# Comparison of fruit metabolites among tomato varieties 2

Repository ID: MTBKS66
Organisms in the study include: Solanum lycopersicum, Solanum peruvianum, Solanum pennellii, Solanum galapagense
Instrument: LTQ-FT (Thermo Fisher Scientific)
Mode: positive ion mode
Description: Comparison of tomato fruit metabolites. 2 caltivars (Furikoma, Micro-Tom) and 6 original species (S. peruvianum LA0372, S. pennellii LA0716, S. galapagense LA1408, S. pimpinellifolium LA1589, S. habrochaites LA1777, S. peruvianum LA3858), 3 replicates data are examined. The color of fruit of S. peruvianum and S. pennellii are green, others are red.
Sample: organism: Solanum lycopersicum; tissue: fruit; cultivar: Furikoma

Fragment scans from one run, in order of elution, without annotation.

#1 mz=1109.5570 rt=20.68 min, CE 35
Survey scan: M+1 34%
strong (>30%): 1049.4812 1048.8286
medium (5-30%): 1031.5894 1091.4849
weak (<5%): 1002.3945

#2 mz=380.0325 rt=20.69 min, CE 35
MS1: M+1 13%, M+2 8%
strong (>30%): 311.9583

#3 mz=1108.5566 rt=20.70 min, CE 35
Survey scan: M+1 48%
strong (>30%): 1048.4604
medium (5-30%): 1090.4917 1030.4197
weak (<5%): 1001.4156

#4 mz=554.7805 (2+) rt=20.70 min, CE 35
strong (>30%): 548.3724 532.8235 692.0925 538.3969 676.6777 702.3625 426.2754 534.4651 509.3293 576.3357 528.6728 639.9201 531.3806 461.1699

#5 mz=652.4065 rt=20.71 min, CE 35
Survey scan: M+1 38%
strong (>30%): 592.4116
medium (5-30%): 574.4042 634.3155 545.3616

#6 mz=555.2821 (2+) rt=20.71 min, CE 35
strong (>30%): 538.2347 537.2612 474.2195
medium (5-30%): 546.2384 400.9521 683.3694 466.8521 693.4363 407.3434 570.3841 531.4293 520.2331 636.3384 734.7983

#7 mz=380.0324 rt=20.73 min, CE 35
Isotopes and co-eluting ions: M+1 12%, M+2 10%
strong (>30%): 311.9015

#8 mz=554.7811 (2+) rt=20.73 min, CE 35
strong (>30%): 538.3821 542.9499 536.9067 636.3881 505.9692 499.1525 518.8142 533.9865
medium (5-30%): 546.4541 407.1829 539.2811 525.4238 496.1884 401.2222

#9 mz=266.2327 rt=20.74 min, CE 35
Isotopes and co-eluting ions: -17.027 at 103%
strong (>30%): 237.9988 201.9792
medium (5-30%): 249.0997 173.9996 166.1031 238.9018 167.1189 248.0878 230.2750 194.9560
weak (<5%): 221.0941 251.0911

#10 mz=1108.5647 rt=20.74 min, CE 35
strong (>30%): 1048.5012
medium (5-30%): 1090.5101 1030.4420
weak (<5%): 1001.2784

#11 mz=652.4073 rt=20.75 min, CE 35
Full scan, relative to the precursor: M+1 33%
strong (>30%): 592.4300
medium (5-30%): 634.3547 574.4030 545.2291

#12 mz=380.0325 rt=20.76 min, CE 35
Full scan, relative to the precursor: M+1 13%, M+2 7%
strong (>30%): 311.9650

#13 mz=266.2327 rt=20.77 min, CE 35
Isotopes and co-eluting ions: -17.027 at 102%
strong (>30%): 237.9506 201.9865
medium (5-30%): 249.2280 166.1436 248.1649 174.0333 195.1039 238.8687
weak (<5%): 175.1737 136.1357

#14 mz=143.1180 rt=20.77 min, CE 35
strong (>30%): 102.0025 125.0940
medium (5-30%): 97.0855 134.1184

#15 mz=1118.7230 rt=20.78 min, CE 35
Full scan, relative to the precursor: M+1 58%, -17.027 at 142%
strong (>30%): 756.3325 678.5314 876.0680

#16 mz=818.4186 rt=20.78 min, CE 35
strong (>30%): 786.6013 736.4894 680.0323 777.7589
medium (5-30%): 801.1521 778.3811 666.0439 722.5374 744.1210 688.0883 472.2897 571.3124 808.4799 744.9431

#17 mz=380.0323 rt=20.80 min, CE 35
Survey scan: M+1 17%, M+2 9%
strong (>30%): 311.9870

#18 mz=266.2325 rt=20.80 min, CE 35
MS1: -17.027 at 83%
strong (>30%): 237.9587 201.9894
medium (5-30%): 249.1714 166.0388 248.2524 174.1134 238.8898 223.1540 167.0844
weak (<5%): 251.2126 195.2263

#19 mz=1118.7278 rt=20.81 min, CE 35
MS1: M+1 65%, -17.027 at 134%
strong (>30%): 1100.2209 920.1010

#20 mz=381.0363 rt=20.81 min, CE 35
strong (>30%): 312.9868 311.9423

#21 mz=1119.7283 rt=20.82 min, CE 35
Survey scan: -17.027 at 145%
strong (>30%): 794.3715 763.3946 796.2858

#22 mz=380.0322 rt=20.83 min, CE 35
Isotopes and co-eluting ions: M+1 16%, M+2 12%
strong (>30%): 311.9324

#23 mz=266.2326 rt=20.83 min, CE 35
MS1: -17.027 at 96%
strong (>30%): 237.9266 202.0462
medium (5-30%): 174.0577 166.1380 167.1081 248.0596
weak (<5%): 195.1647 239.1407 138.1289 203.1641 230.0376 251.1949

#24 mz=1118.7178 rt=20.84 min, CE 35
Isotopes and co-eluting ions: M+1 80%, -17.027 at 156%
strong (>30%): 689.4417
medium (5-30%): 1100.2469 1047.3167

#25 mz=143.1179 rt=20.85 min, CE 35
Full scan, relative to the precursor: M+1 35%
strong (>30%): 102.0272 125.1062
medium (5-30%): 71.0601 97.1287 119.9773
weak (<5%): 107.1387

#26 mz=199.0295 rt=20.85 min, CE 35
strong (>30%): 97.0852 81.1109 93.1021 121.1193 111.1489 158.0604 100.0940
medium (5-30%): 79.0657 84.0453 86.0574 163.1565 125.1308 71.0996 135.1472

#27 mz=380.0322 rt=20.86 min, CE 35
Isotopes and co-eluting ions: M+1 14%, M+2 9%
strong (>30%): 311.9490

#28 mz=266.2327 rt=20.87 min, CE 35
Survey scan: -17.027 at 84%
strong (>30%): 238.0868 202.0547
medium (5-30%): 248.1351 249.2054 166.1376 257.8383 239.1389 167.1444 174.1157
weak (<5%): 194.9596

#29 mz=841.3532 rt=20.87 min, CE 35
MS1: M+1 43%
strong (>30%): 823.2219 791.2785 809.2212 684.2224 773.2152
medium (5-30%): 652.2982 647.1415 805.1657 679.2177 755.2874 787.2501 666.2725 626.2076 634.2327

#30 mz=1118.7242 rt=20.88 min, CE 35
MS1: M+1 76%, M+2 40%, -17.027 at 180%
strong (>30%): 1046.2122 986.7931

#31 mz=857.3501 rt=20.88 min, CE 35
strong (>30%): 839.0946 807.1988 677.2798 700.1337 695.3586 645.1708
medium (5-30%): 821.3360 803.1653 526.0600 668.1787 813.0380 570.6363 799.4399 538.1938

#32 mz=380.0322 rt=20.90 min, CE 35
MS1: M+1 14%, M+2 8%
strong (>30%): 311.9164

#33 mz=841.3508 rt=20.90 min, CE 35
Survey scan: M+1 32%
strong (>30%): 809.2309 823.1696 791.2178 684.0965 647.1746 652.1888
medium (5-30%): 679.2550 773.2454 626.2708 755.0888 805.2139 787.1918 666.2372 670.1537

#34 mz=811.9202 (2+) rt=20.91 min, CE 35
strong (>30%): 737.5572 680.9290 736.7872
medium (5-30%): 680.1619 788.8261 1166.5276 723.3400 794.1069 666.9555 1165.5088 666.1566 789.5324 1066.5281 1067.5245

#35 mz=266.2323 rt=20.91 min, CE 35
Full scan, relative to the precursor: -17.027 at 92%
strong (>30%): 237.9598 202.1237
medium (5-30%): 249.0899 174.0334 166.1666 167.1139 248.0737
weak (<5%): 137.9955 195.1419

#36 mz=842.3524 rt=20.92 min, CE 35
strong (>30%): 810.2263 648.3215 792.1646 685.1899 824.2325
medium (5-30%): 653.2903 680.1500 627.2591 647.3964 809.5736 774.3498 684.2372 671.0895 652.3088

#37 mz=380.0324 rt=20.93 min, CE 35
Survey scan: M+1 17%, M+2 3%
strong (>30%): 311.9337

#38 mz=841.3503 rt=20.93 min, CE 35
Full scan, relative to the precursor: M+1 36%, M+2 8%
strong (>30%): 809.1870 647.1686 684.2254 652.2839 679.2200
medium (5-30%): 791.2230 626.2133 823.1846 670.0964 522.1188 773.2204 603.1754
weak (<5%): 464.2787 643.2327

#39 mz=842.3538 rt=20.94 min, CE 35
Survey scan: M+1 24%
strong (>30%): 810.2342 648.2123
medium (5-30%): 685.2693 653.1845 680.2131 792.3562 627.2050 824.1627 647.3179 684.3952 809.5952 652.2197 679.2832 626.2310

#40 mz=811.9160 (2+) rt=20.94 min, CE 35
strong (>30%): 737.1639 680.9601
medium (5-30%): 788.9619 680.1412 737.9627 1166.5627 723.5178 1165.5625 794.1965 666.9203 666.2100 1223.4070 1067.5061
weak (<5%): 728.7773

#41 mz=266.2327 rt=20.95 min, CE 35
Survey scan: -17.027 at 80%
strong (>30%): 238.0592 202.0848
medium (5-30%): 166.0876 173.9676 167.1383 137.9092
weak (<5%): 249.1743 194.9865 248.1881 225.0312 224.1558

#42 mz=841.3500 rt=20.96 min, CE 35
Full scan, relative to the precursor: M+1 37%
strong (>30%): 809.2824 647.2402 684.1453 679.1852 652.2338
medium (5-30%): 626.2101 791.1661 670.1341 823.1351 464.2606 522.2199 629.2891
weak (<5%): 643.2007 603.1419

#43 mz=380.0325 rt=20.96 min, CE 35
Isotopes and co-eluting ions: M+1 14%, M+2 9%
strong (>30%): 311.9066

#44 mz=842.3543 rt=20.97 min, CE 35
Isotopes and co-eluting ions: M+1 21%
strong (>30%): 810.2116 648.2851
medium (5-30%): 653.1568 685.2775 680.2053 627.2266 792.0897 684.3365 647.2042 652.1530 671.1423 824.1139
weak (<5%): 679.1660 644.2598

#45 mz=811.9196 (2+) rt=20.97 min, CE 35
strong (>30%): 737.4955 680.9153 736.7991 788.9991
medium (5-30%): 680.1423 1166.5315 723.5259 1165.4769 667.0813 666.3022 794.0875 1164.6790 1223.5378 802.5024

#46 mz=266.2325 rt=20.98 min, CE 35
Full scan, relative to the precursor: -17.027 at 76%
strong (>30%): 237.9982 202.0429
medium (5-30%): 166.0772 249.1472 248.1970 174.0423 167.0308
weak (<5%): 222.9852

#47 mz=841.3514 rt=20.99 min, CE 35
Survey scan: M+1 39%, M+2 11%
strong (>30%): 809.1365 647.1483 679.2228 652.2125
medium (5-30%): 684.1834 626.2418 791.2960 670.1470 823.3245 629.3145 805.2103 522.2632 464.2203
weak (<5%): 643.2344

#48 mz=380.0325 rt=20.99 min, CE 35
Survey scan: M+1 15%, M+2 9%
strong (>30%): 311.9223

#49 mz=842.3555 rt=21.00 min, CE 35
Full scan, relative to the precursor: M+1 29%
strong (>30%): 810.2289 648.2383 653.1965
medium (5-30%): 680.2138 685.2308 627.2067 792.2520 809.5781 684.2432 647.1238 824.1890 652.1762 679.3000 671.1008

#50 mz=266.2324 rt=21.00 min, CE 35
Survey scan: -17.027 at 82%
strong (>30%): 237.9751 202.1012 249.1422
medium (5-30%): 166.0921 174.0651 167.1416 248.2209 195.2478 239.1005 223.1797
weak (<5%): 220.9441 137.9697 174.9725

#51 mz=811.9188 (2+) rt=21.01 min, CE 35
strong (>30%): 737.4999 736.7996 680.9511
medium (5-30%): 789.0210 680.1694 723.2435 1166.4781 666.9598 1165.5447 794.0613 666.1254 1066.4758 1223.4746 1067.5103

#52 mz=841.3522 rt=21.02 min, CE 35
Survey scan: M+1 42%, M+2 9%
strong (>30%): 809.1413 647.2682 679.1734 684.1001 652.1891
medium (5-30%): 791.2899 626.2999 823.1447 522.0934 629.2776 464.2963 805.2119 669.9457 773.2443

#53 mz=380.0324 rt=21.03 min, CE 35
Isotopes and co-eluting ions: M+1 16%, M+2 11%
strong (>30%): 311.9615

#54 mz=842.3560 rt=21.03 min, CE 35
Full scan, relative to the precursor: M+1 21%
strong (>30%): 810.1658 648.2796 680.1881 685.2195 653.2448
medium (5-30%): 792.1924 627.2763 679.4128 684.3073 824.2491 647.1793 652.2132 644.2427 491.2005

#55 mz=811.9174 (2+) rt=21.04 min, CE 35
strong (>30%): 737.3568 736.7361 680.7975
medium (5-30%): 788.9084 680.1968 738.0306 723.1509 1166.5344 1165.5001 681.4798 666.9562 794.4999 789.6238 728.4503

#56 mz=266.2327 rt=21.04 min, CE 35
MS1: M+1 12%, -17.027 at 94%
strong (>30%): 238.0473 202.0184
medium (5-30%): 167.1261 239.1614 248.1727 166.0945 195.0827
weak (<5%): 230.2518 203.1878 174.0739

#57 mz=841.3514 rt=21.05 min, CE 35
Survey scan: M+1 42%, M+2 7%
strong (>30%): 809.2485 679.1910 684.0772 647.2103 652.2624
medium (5-30%): 626.3055 791.1889 522.1741 823.2020 629.1925 773.2346 464.1783 805.1585 669.9825

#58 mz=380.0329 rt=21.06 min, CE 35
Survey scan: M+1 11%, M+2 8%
strong (>30%): 311.8963

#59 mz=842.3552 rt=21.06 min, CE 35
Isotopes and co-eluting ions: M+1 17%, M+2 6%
strong (>30%): 810.1454 680.2039 685.1952 648.1668 653.2010
medium (5-30%): 679.5407 792.2411 627.3062 824.1411 647.2023 684.0942 652.1876 522.9977 630.2961

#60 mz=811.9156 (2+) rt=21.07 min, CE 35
strong (>30%): 737.5418 736.9081 680.9541 788.9793
medium (5-30%): 680.1669 1166.5459 794.2032 666.9714 723.5400 1165.5537 728.1513 1067.4312 722.6677 1223.5774

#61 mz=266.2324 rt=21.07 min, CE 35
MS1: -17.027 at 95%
strong (>30%): 238.0109 202.0363
medium (5-30%): 166.1264 167.0977 248.2899 249.2622 223.1123
weak (<5%): 174.1348 251.0445 203.0650 195.0213

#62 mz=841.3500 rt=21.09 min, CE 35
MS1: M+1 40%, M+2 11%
strong (>30%): 809.1671 679.1480 647.2101 684.1790 652.2150
medium (5-30%): 626.3218 791.2147 823.2618 522.2006 643.1491 490.1349 805.2625 464.2802 773.2435

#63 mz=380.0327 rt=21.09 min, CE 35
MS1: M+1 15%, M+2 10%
strong (>30%): 311.9516

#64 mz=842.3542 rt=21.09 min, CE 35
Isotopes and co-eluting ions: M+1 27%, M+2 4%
strong (>30%): 810.1964 680.2162 648.2731 685.1971 653.2117
medium (5-30%): 792.2093 647.3560 679.2361 824.2267 627.3185 652.4934 684.3511 523.2432 806.2230

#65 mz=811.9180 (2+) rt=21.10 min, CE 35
strong (>30%): 737.1437 680.9608
medium (5-30%): 737.9576 789.1019 680.1924 1166.5018 723.5795 1165.4702 667.0095 794.0687 1164.4666
weak (<5%): 666.2061 1066.4741 722.7307

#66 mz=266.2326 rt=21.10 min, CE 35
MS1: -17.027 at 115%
strong (>30%): 237.9853 202.0667
medium (5-30%): 249.1960 166.1787 223.1217 248.0717 195.0804
weak (<5%): 251.0173 167.0468 175.0892 220.9356 174.0992

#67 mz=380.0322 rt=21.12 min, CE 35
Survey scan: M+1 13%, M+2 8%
strong (>30%): 311.9680

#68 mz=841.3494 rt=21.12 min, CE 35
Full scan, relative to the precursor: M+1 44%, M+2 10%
strong (>30%): 809.2303 684.1812 679.1870 647.2598 791.2672 823.2685 652.1519
medium (5-30%): 626.3004 773.2247 805.3328 670.0249 522.1993 643.1220 464.2850

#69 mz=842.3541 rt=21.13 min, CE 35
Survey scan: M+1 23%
strong (>30%): 810.1970 685.1442 792.3351 824.1613 680.2871 648.1406 653.2625
medium (5-30%): 774.1492 806.2206 627.2388 684.2969 652.1998 822.3279 756.1821

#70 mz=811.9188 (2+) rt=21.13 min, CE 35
strong (>30%): 737.2203 680.9824
medium (5-30%): 680.2066 788.8169 738.0019 666.7097 1166.5521 723.5657 1165.4982 789.4400 794.0137 722.8419 1223.5054
weak (<5%): 1222.5316

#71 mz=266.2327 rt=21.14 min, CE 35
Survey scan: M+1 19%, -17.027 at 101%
strong (>30%): 238.0827 202.0834
medium (5-30%): 222.9753 165.9931 173.9969 248.2009 166.9662 249.3060
weak (<5%): 174.9508 243.1985 239.0030 203.0544 136.1233 229.8741

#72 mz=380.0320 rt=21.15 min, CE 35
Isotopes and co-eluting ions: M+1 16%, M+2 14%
strong (>30%): 311.9379

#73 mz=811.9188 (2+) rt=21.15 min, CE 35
strong (>30%): 737.5369 681.0461 736.7604 789.0103
medium (5-30%): 680.1996 1166.5574 723.6231 667.0572 794.1581 1165.5415 1066.4698 1223.5522 1067.4000 666.4547

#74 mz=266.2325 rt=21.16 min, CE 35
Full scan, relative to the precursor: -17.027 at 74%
strong (>30%): 238.0560 201.9943
medium (5-30%): 166.1479 167.0907 248.1894 174.0023 248.9757
weak (<5%): 257.1404 118.9958 230.0675 138.0383

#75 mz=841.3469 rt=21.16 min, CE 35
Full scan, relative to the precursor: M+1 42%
strong (>30%): 823.1608 791.1602 809.2543 684.1666 773.1656
medium (5-30%): 652.1690 755.1559 805.1518 666.2466 787.1674 608.3573 647.2027 679.1960 634.2344

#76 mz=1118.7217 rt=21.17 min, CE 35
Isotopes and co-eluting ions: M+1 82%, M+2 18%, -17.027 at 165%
strong (>30%): 540.1469 1113.3317 875.2773 956.4467 950.1342

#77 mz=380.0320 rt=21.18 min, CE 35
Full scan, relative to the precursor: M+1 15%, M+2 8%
strong (>30%): 311.9756

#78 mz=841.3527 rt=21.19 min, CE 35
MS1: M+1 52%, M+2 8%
strong (>30%): 823.1434 791.1954 809.2038 684.1851 773.2189
medium (5-30%): 652.2357 755.2269 805.2982 787.1779 666.2158 634.2825 608.2304 626.2510
weak (<5%): 647.1777

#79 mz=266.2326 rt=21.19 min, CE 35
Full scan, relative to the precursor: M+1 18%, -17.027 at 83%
strong (>30%): 237.9452 202.0376
medium (5-30%): 167.0796 166.1091 248.0377 239.0260 173.9574
weak (<5%): 195.1835 223.0013 220.1519 249.1690 224.9269

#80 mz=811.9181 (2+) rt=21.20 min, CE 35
strong (>30%): 737.5828 736.8953 680.9694 788.9451
medium (5-30%): 680.1560 1166.5137 723.4409 1165.6245 666.9818 794.1532 1223.6025 728.6054 1164.6465 1067.3770

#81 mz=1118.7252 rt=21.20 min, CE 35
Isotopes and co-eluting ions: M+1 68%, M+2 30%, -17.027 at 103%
strong (>30%): 1049.8610 924.3103
medium (5-30%): 938.4630 758.2133 794.1139 946.6663

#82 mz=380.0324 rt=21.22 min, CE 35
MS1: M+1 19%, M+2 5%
strong (>30%): 311.9680

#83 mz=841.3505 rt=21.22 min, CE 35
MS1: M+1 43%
strong (>30%): 791.2142 823.1375 809.1257 684.1399 773.2320
medium (5-30%): 652.2414 755.2037 805.2028 787.2973 666.2234 634.2635 679.2083 608.1904
weak (<5%): 647.2105

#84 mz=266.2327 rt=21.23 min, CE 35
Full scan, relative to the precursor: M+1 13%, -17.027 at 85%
strong (>30%): 238.0186 202.1053
medium (5-30%): 248.1866 166.0056 174.0483
weak (<5%): 230.1380 167.1398 210.1925 223.1226 251.0378

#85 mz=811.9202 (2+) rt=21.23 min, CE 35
strong (>30%): 737.2248 681.0492
medium (5-30%): 680.3332 788.9412 738.0214 1166.5050 794.1876 667.0208 723.6310 1165.5366 722.8378 1067.4398 1223.6526 666.1735

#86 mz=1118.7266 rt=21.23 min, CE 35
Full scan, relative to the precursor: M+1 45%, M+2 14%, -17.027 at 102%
strong (>30%): 886.8282 941.0490 827.0707

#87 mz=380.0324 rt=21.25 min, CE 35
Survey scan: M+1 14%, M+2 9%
strong (>30%): 311.9101

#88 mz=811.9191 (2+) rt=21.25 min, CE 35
strong (>30%): 737.4490 680.9442
medium (5-30%): 736.7050 789.0046 680.1431 666.7040 1166.5125 723.1153 1165.5095 793.7899 794.7466 728.4766 1067.4043 1223.4995

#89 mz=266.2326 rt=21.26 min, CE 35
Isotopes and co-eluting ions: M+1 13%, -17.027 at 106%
strong (>30%): 238.0941 202.0060
medium (5-30%): 165.9485 248.2160 206.0683 210.1587 174.0087 203.0471 209.2334 167.1256 223.1664
weak (<5%): 230.0751 239.0511 249.3160

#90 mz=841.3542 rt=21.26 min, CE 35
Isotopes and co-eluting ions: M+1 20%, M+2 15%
strong (>30%): 823.1202 791.1673 809.2480 684.1215 773.2328
medium (5-30%): 652.2104 755.2892 666.2833 805.2805 787.1285 626.3101 634.2596 679.2204 608.3273

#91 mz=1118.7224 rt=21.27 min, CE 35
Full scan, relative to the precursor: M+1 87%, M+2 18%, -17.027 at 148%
strong (>30%): 1011.3882
